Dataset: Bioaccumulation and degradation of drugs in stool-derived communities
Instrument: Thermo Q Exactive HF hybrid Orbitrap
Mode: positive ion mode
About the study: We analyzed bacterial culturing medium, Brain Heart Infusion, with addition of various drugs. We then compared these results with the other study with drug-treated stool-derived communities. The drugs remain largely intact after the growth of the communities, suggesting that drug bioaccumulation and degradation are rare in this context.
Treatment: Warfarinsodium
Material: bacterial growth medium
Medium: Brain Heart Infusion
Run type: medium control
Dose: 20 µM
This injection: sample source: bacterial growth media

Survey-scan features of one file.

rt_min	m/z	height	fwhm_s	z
2.89	225.1236	8.1e5	2	-
2.89	521.2768	7.8e5	2	2
2.89	386.2035	7.3e5	2	-
2.89	547.2912	6.4e5	2	-
2.89	548.2927	5.8e5	2	-
2.89	224.6230	5.8e5	2	-
2.89	61.5447	5.8e5	2	-
2.89	313.6973	5.5e5	2	-
2.89	257.1609	5.2e5	2	-
2.89	229.1546	5.1e5	2	-
2.89	370.1721	4.9e5	3	-
2.89	61.5456	4.2e5	3	-
2.89	608.2957	4.2e5	2	-
2.89	247.1783	4.1e5	4	-
2.89	543.8193	3.4e5	2	-
2.89	490.2861	3.4e5	3	-
2.89	437.2137	3.3e5	2	-
2.90	205.0819	4.4e6	4	1
2.90	338.1824	3.3e6	2	-
2.90	189.1347	2.8e6	2	-
2.90	382.6861	2.5e6	2	2
2.90	275.1551	1.9e6	2	2
2.90	631.2758	1.5e6	2	1
2.90	490.2146	1.2e6	3	1
2.90	188.1394	9.7e5	2	-
2.90	406.1819	9.4e5	2	-
2.90	545.2556	8.3e5	2	-
2.90	802.4452	7.8e5	2	-
2.90	306.1295	7.7e5	4	-
2.90	504.2486	7.4e5	2	-
2.90	522.2662	7.1e5	3	-
2.90	489.2770	7.0e5	2	2
2.90	187.0714	6.7e5	3	-
2.90	323.1448	6.7e5	4	-
2.90	263.6347	5.7e5	3	-
2.90	275.1350	5.1e5	4	-
2.90	449.1880	4.7e5	4	-
2.90	402.1982	4.6e5	6	-
2.90	700.3260	4.5e5	3	-
2.90	70.0293	4.0e5	2	-
2.90	377.1669	3.6e5	3	-
2.90	418.1930	3.3e5	6	-
2.90	328.1062	4.1e6	2	1
2.90	373.1718	3.6e6	2	-
2.90	259.1400	3.1e6	4	-
2.90	163.0714	3.0e6	2	-
2.90	74.0241	2.4e6	2	-
2.90	201.0871	1.8e6	2	-
2.90	485.7722	1.3e6	2	-
2.90	405.7112	1.0e6	2	-
2.90	318.1297	8.3e5	4	-
2.90	222.0972	7.4e5	2	-
2.90	368.6975	7.2e5	3	2
2.90	304.6515	7.1e5	2	-
2.90	401.1783	6.1e5	3	-
2.90	339.1400	6.0e5	2	-
2.90	336.6914	4.7e5	2	-
2.90	265.1948	4.7e5	3	-
2.90	729.0301	4.6e5	2	-
2.90	350.1561	4.6e5	2	-
2.90	240.0969	4.0e5	4	-
2.90	306.6897	3.6e5	2	-
2.90	185.1160	3.5e5	2	-
2.90	544.7720	3.4e5	2	-
2.91	157.1085	4.7e6	2	2
2.91	178.0710	3.9e6	2	-
2.91	310.1762	3.9e6	2	1
2.91	324.0593	3.4e6	2	1
2.91	646.6617	3.3e6	2	3
2.91	282.1185	3.2e6	2	-
2.91	204.0980	2.6e6	2	-
2.91	192.0867	1.8e6	2	-
2.91	274.1034	1.5e6	3	-
2.91	561.2515	1.3e6	2	1
2.91	208.0816	1.0e6	2	-
2.91	556.2987	7.8e5	3	-
2.91	411.1615	7.4e5	2	-
2.91	191.0662	7.0e5	2	-
2.91	389.2154	7.0e5	2	-
2.91	523.2248	6.6e5	2	-
2.91	388.1826	5.3e5	2	-
2.91	401.7266	4.8e5	2	-
2.91	392.1662	4.6e5	2	-
2.91	460.2520	4.1e5	3	-
2.91	597.3075	3.9e5	5	-
2.91	886.4155	3.7e5	2	-
2.91	396.1613	3.4e5	2	-
2.91	353.2114	3.3e5	3	-
2.91	308.1452	3.3e5	2	-
2.92	235.0925	4.3e6	2	-
2.92	295.1137	3.9e6	3	1
2.92	305.1455	3.2e6	2	-
2.92	250.0923	2.3e6	2	-
2.92	133.5843	2.1e6	2	-
2.92	220.0816	1.8e6	2	-
2.92	231.0977	1.4e6	4	-
2.92	259.0925	1.3e6	2	-
2.92	238.0922	1.2e6	2	-
2.92	408.2093	1.1e6	2	-
2.92	309.1292	1.0e6	2	-
2.92	112.0508	1.0e6	2	-
2.92	378.1508	8.6e5	2	-
2.92	292.1028	8.4e5	2	-
2.92	555.2048	7.5e5	2	-
2.92	324.1841	6.6e5	2	-
2.92	264.1190	6.4e5	2	-
2.92	347.1561	6.2e5	8	-
2.92	590.2980	6.2e5	2	2
2.92	546.2880	6.0e5	2	-
2.92	197.0923	4.3e5	2	-
2.92	381.1507	4.3e5	2	-
2.92	317.1457	3.8e5	5	-
2.92	349.1714	3.4e5	2	-
2.92	276.1191	4.6e6	2	1
2.92	143.1054	4.5e6	2	-
2.92	253.1296	4.0e6	3	1
2.92	303.2028	3.4e6	3	-
2.92	136.5896	2.9e6	2	-
2.92	285.2034	2.6e6	2	-
2.92	262.1035	2.6e6	2	-
2.92	161.1285	2.0e6	2	-
2.92	646.3236	1.5e6	2	-
2.92	313.1746	1.1e6	2	-
2.92	381.7110	9.9e5	2	2
2.92	253.0855	8.2e5	2	-
2.92	344.2005	7.3e5	2	-
2.92	435.1723	7.1e5	2	-
2.92	436.2405	6.5e5	2	-
2.92	143.6071	5.2e5	2	-
2.92	353.1556	5.0e5	2	-
2.92	476.2714	5.0e5	5	-
2.92	277.6563	4.8e5	2	-
2.92	666.6629	4.7e5	2	3
2.92	390.9207	4.6e5	2	-
2.92	279.1979	4.4e5	3	-
2.92	137.0913	3.9e5	2	-
2.92	171.1128	3.5e5	2	-
2.92	414.1274	3.4e5	2	-
2.93	476.1990	3.8e6	2	1
2.93	364.0654	3.7e6	2	-
2.93	234.1084	3.2e6	4	1
2.93	361.2198	1.2e6	3	-
2.93	589.3100	1.2e6	2	2
2.93	361.2082	9.6e5	6	-
2.93	404.2506	9.6e5	4	-
2.93	251.1917	8.3e5	2	-
2.93	400.7193	7.7e5	2	-
2.93	481.1604	7.3e5	2	-
2.93	152.0569	6.8e5	2	-
2.93	389.1668	6.7e5	4	-
2.93	440.2379	5.9e5	2	-
2.93	446.7352	4.9e5	2	-
2.93	445.2766	4.7e5	2	-
2.93	342.1774	4.3e5	3	-
2.93	334.1803	4.3e5	2	-
2.93	432.2586	3.9e5	4	-
2.93	204.0868	3.8e5	2	-
2.94	272.1718	3.9e6	4	1
2.94	157.0744	3.3e6	2	-
2.94	446.2610	2.7e6	2	1
2.94	261.1194	1.2e6	2	-
2.94	695.6735	1.0e6	3	3
2.94	95.0607	9.4e5	2	-
2.94	83.0608	8.5e5	2	-
2.94	221.0768	8.4e5	2	-
2.94	93.0451	7.9e5	2	-
2.94	70.0656	6.3e5	3	-
2.94	367.1978	3.3e5	2	-
2.94	257.1973	2.4e6	2	-
2.94	336.1400	1.8e6	2	-
2.94	675.2836	1.6e6	2	-
2.94	400.2305	1.6e6	2	-
2.94	252.1344	1.5e6	2	-
2.94	675.3306	1.4e6	2	-
2.94	260.1719	1.4e6	2	-
2.94	582.3023	1.3e6	3	2
2.94	414.2460	1.1e6	2	-
2.94	315.2028	9.8e5	3	-
2.94	408.2341	7.9e5	5	-
2.94	315.7129	6.6e5	3	-
2.94	504.2665	5.0e5	4	-
2.95	158.0924	3.6e6	2	-
2.95	457.2770	2.8e6	2	-
2.95	257.1244	2.0e6	4	-
2.95	193.0819	1.3e6	2	-
2.95	181.1566	1.1e6	2	-
2.95	290.2076	8.5e5	4	-
2.95	517.2738	7.9e5	3	-
2.95	275.1789	7.5e5	3	-
2.95	574.8068	6.9e5	3	2
2.95	114.1028	6.8e5	2	-
2.95	734.8717	6.4e5	2	-
2.95	597.8054	4.7e5	2	-
2.96	322.7082	1.1e6	3	2
2.96	174.1349	1.1e6	2	-
2.96	438.7359	9.8e5	2	-
2.96	432.2444	6.6e5	8	-
2.96	633.3447	5.5e5	7	-
2.96	343.2093	3.9e5	2	-
2.96	138.1366	3.3e6	2	-
2.96	372.2241	3.1e6	2	-
2.96	293.2183	2.7e6	2	-
2.96	577.2465	2.3e6	2	-
2.96	263.0874	2.3e6	3	-
2.96	317.1930	2.2e6	2	-
2.96	360.2241	2.0e6	4	-
2.96	313.1870	1.8e6	2	-
2.96	112.0758	1.3e6	2	-
2.96	101.1076	1.3e6	2	-
2.96	92.1313	9.8e5	2	-
2.96	147.6138	8.7e5	2	-
2.96	258.1870	8.1e5	3	-
2.96	388.2308	6.7e5	5	-
2.96	102.0916	6.6e5	4	-
2.96	398.2402	5.2e5	2	-
2.96	241.1297	5.0e5	2	-
2.96	335.1563	4.7e5	3	-
2.96	652.3284	4.5e5	4	-
2.96	220.0928	4.4e5	2	-
2.96	341.6856	4.2e5	3	-
2.97	257.2336	3.6e6	2	-
2.97	430.2412	3.5e6	2	-
2.97	490.2144	3.2e6	2	1
2.97	669.3522	1.5e6	2	2
2.97	131.0835	9.5e5	2	-
2.97	611.3044	9.3e5	3	-
2.97	301.1872	9.1e5	2	-
2.97	112.0872	9.1e5	4	-
2.97	191.0662	8.1e5	3	-
2.97	74.0244	7.5e5	2	-
2.97	431.2615	7.1e5	4	-
2.97	113.0712	5.1e5	4	-
2.98	396.2367	2.8e6	2	2
2.98	289.1871	2.7e6	2	-
2.98	494.3086	2.4e6	3	1
2.98	70.0657	1.9e6	3	-
2.98	390.2350	6.5e5	3	-
2.98	219.1472	5.6e5	2	-
2.98	247.6580	2.9e6	4	-
2.98	391.2010	1.8e6	2	-
2.98	260.0531	1.4e6	2	-
2.98	231.6228	1.4e6	2	-
2.98	347.2041	1.2e6	3	-
2.98	257.1789	1.2e6	2	-
2.98	533.2750	1.1e6	2	-
2.98	411.2171	7.9e5	2	-
2.98	493.1779	6.8e5	2	-
2.98	402.2343	6.5e5	3	-
2.98	475.2879	6.1e5	5	-
2.98	461.2720	5.9e5	5	-
2.98	99.0920	4.8e5	4	-
2.98	389.2146	4.5e5	3	-
2.98	127.0867	4.0e5	5	-
2.99	321.1406	3.8e6	2	1
2.99	391.1460	2.5e6	2	-
2.99	262.1034	1.9e6	3	-
2.99	522.7646	1.7e6	2	2
2.99	285.1194	1.6e6	3	-
2.99	657.3288	1.3e6	3	2
2.99	447.2568	1.2e6	2	-
2.99	534.2524	9.5e5	2	-
2.99	695.3413	9.4e5	2	2
2.99	478.2521	6.8e5	2	-
2.99	249.0719	6.8e5	2	-
2.99	213.1346	6.4e5	5	-
2.99	439.5897	5.8e5	2	-
2.99	64.0327	5.5e5	2	-
2.99	258.1744	5.4e5	2	-
2.99	384.2064	4.9e5	2	-
2.99	80.0499	4.8e5	5	-
2.99	239.6479	4.4e5	1	-
2.99	285.6900	3.1e5	2	-
3.00	347.1928	3.5e6	3	1
3.00	208.6527	3.2e6	3	-
3.00	213.0983	2.8e6	4	-
3.00	319.1976	2.7e6	2	-
3.00	251.1666	2.0e6	3	2
3.00	318.1297	1.8e6	3	-
3.00	222.6557	1.7e6	4	-
3.00	219.1340	1.6e6	3	-
3.00	473.2722	1.5e6	2	-
3.00	416.2981	1.4e6	4	-
3.00	375.1987	1.4e6	2	-
3.00	314.1463	1.2e6	3	-
3.00	221.0768	1.1e6	2	-
3.00	578.7964	1.1e6	2	2
3.00	416.2257	1.0e6	2	-
3.00	406.1570	7.0e5	2	-
3.00	418.2294	6.0e5	3	-
3.00	225.6448	5.9e5	2	-
3.00	322.1542	5.7e5	2	-
3.00	376.1460	4.8e5	3	-
3.00	340.1979	4.4e5	5	-
3.00	311.6874	3.5e5	3	-
3.00	62.0395	3.2e5	2	-
3.01	266.1788	2.6e6	2	2
3.01	333.1882	1.8e6	3	1
3.01	319.1613	1.8e6	3	-
3.01	194.6496	1.5e6	4	2
3.01	294.1482	1.4e6	2	-
3.01	662.3179	1.1e6	2	2
3.01	489.2668	1.1e6	2	-
3.01	230.1682	9.6e5	2	-
3.01	226.0823	7.2e5	2	-
3.01	244.1715	6.9e5	3	-
3.01	349.2068	6.7e5	2	-
3.01	429.2460	5.6e5	4	-
3.01	588.2924	5.5e5	2	2
3.01	256.6448	5.0e5	3	-
3.01	291.1742	4.7e5	3	-
3.01	342.1409	4.1e5	3	-
3.01	405.7451	3.8e5	2	-
3.01	349.1356	3.7e5	2	-
3.01	406.2063	3.5e5	3	-
3.01	270.1197	2.8e6	3	1
3.01	361.1830	1.6e6	3	-
3.01	388.2919	1.6e6	4	1
3.01	163.1077	1.1e6	3	-
3.01	287.2443	5.7e5	3	-
3.01	294.6892	5.5e5	2	-
3.01	323.2001	5.3e5	2	-
3.01	448.2396	4.3e5	4	-
3.01	459.3291	3.7e5	2	-
3.02	377.1304	4.1e6	2	1
3.02	338.5129	1.8e6	4	3
3.02	649.8194	1.5e6	3	2
3.02	467.7411	1.4e6	2	2
3.02	277.1506	1.4e6	2	-
3.02	346.2085	1.0e6	4	-
3.02	523.7529	9.5e5	3	2
3.02	215.6479	9.3e5	3	-
3.02	377.2031	9.0e5	3	-
3.02	237.1758	8.4e5	2	-
3.02	409.7348	8.4e5	2	-
3.02	654.3580	7.8e5	2	-
3.02	273.1735	7.3e5	3	2
3.02	244.1239	7.1e5	2	-
3.02	405.2109	6.9e5	2	-
3.02	473.3446	6.9e5	2	-
3.02	618.3095	6.8e5	2	-
3.02	374.2150	6.7e5	3	-
3.02	287.1773	6.5e5	3	-
3.02	279.6772	6.2e5	2	-
3.02	233.1246	5.9e5	5	-
3.02	525.3152	5.7e5	3	-
3.02	287.6727	5.2e5	2	-
3.02	803.3775	4.4e5	2	-
3.02	418.2047	4.4e5	4	-
3.02	287.6812	4.3e5	3	-
3.02	434.2382	4.2e5	2	-
3.02	459.2565	4.1e5	2	-
3.02	369.7346	3.8e5	2	-
3.02	408.2093	3.6e5	5	-
3.02	487.2426	3.5e5	2	-
3.02	258.1450	3.2e5	2	-
3.02	245.1736	3.2e5	3	-
3.03	387.7125	2.3e6	2	2
3.03	205.1184	1.3e6	3	-
3.03	551.2310	1.1e6	2	1
3.03	414.2166	9.0e5	3	2
3.03	360.1988	8.0e5	4	-
3.03	363.1987	6.2e5	2	-
3.03	321.2084	3.7e5	2	-
3.03	397.2559	4.4e6	2	1
3.03	591.2939	4.4e6	2	2
3.03	289.1620	3.9e6	2	1
3.03	290.1459	3.7e6	2	-
3.03	199.1316	1.8e6	2	2
3.03	201.6449	1.6e6	3	2
3.03	335.1926	1.4e6	2	1
3.03	325.1475	1.4e6	2	2
3.03	404.2271	1.4e6	2	2
3.03	376.2193	1.3e6	3	-
3.03	271.1038	1.2e6	3	-
3.03	526.7730	1.0e6	2	2
3.03	332.1929	1.0e6	3	-
3.03	213.2075	9.2e5	4	-
3.03	383.2402	6.5e5	4	1
3.03	489.1148	5.7e5	2	-
3.03	258.6790	4.8e5	3	-
3.03	366.2130	4.3e5	3	-
3.03	307.2052	4.0e5	2	-
3.03	238.1551	3.9e5	3	-
3.03	315.6878	3.8e5	3	-
3.03	390.2099	3.6e5	3	-
3.03	278.6821	3.5e5	2	-
3.03	280.6733	3.3e5	4	-
3.03	411.2461	3.2e5	2	-
3.04	404.2140	4.3e6	2	1
3.04	517.3348	3.5e6	2	1
3.04	518.2653	2.6e6	2	2
3.04	362.2035	2.1e6	2	-
3.04	146.1652	1.7e6	3	-
3.04	374.2764	1.5e6	2	1
3.04	295.1502	1.4e6	3	1
3.04	380.2028	1.1e6	3	1
3.04	432.2199	1.0e6	2	-
3.04	187.6418	9.9e5	3	2
3.04	237.1635	9.7e5	4	2
3.04	391.1938	8.4e5	2	-
